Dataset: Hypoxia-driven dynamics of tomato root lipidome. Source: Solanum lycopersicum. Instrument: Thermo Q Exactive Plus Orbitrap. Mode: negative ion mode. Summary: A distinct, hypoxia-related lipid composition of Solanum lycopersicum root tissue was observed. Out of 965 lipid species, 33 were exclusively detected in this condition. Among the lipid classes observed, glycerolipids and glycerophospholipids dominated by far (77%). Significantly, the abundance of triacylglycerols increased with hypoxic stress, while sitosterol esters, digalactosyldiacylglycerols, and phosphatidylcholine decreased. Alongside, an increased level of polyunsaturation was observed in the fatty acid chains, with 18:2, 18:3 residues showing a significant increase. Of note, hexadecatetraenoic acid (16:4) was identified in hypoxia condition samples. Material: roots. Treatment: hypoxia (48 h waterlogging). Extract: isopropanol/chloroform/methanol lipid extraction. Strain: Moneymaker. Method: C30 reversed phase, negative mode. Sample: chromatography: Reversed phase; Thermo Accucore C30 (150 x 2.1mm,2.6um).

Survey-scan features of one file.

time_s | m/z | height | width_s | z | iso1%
452 | 144.9169 | 1.1e5 | 53 | - | -
452 | 703.5056 | 6.5e4 | 20 | - | -
452 | 112.9978 | 5.5e4 | 14 | - | -
453 | 134.9206 | 2.5e5 | 87 | - | -
455 | 101.9227 | 1.6e5 | 295 | - | -
455 | 112.9455 | 1.4e5 | 10 | - | -
455 | 115.8791 | 1.3e5 | 8 | - | -
455 | 465.3045 | 1.3e5 | 10 | - | -
455 | 414.1719 | 1.2e5 | 16 | - | -
455 | 146.9379 | 1.2e5 | 143 | - | -
455 | 144.8664 | 9.4e4 | 22 | - | -
455 | 132.8725 | 4.9e4 | 94 | - | -
456 | 158.9814 | 1.1e5 | 59 | - | -
456 | 158.9099 | 8.6e4 | 25 | - | -
458 | 112.9803 | 1.2e5 | 40 | - | -
458 | 158.9677 | 1.2e5 | 36 | - | -
458 | 159.0407 | 8.7e4 | 8 | - | -
458 | 403.3066 | 5.5e4 | 9 | - | -
460 | 115.8795 | 1.3e5 | 5 | - | -
461 | 130.9278 | 3.2e5 | 14 | - | -
463 | 193.0274 | 5.5e4 | 55 | - | -
463 | 514.3830 | 5.5e4 | 24 | - | -
464 | 115.9592 | 1.3e5 | 24 | - | -
466 | 341.2699 | 9.4e4 | 17 | - | -
466 | 158.8921 | 6.4e4 | 44 | - | -
466 | 163.8964 | 5.4e4 | 82 | - | -
467 | 613.4320 | 7.7e4 | 9 | - | -
467 | 639.4483 | 5.5e4 | 9 | - | -
469 | 121.0282 | 2.6e5 | 173 | - | -
471 | 561.3798 | 2.4e5 | 10 | 1 | 28
471 | 513.3796 | 1.4e5 | 24 | - | -
471 | 605.4072 | 7.5e4 | 9 | - | -
471 | 159.9381 | 5.0e4 | 24 | - | -
472 | 641.4274 | 2.6e5 | 20 | 1 | 38
472 | 642.3471 | 8.7e4 | 14 | - | -
472 | 628.2952 | 6.3e4 | 8 | - | -
474 | 417.8760 | 2.3e5 | 33 | - | -
474 | 228.9055 | 7.7e4 | 53 | - | -
474 | 414.1718 | 6.6e4 | 14 | - | -
475 | 144.9167 | 1.1e5 | 25 | - | -
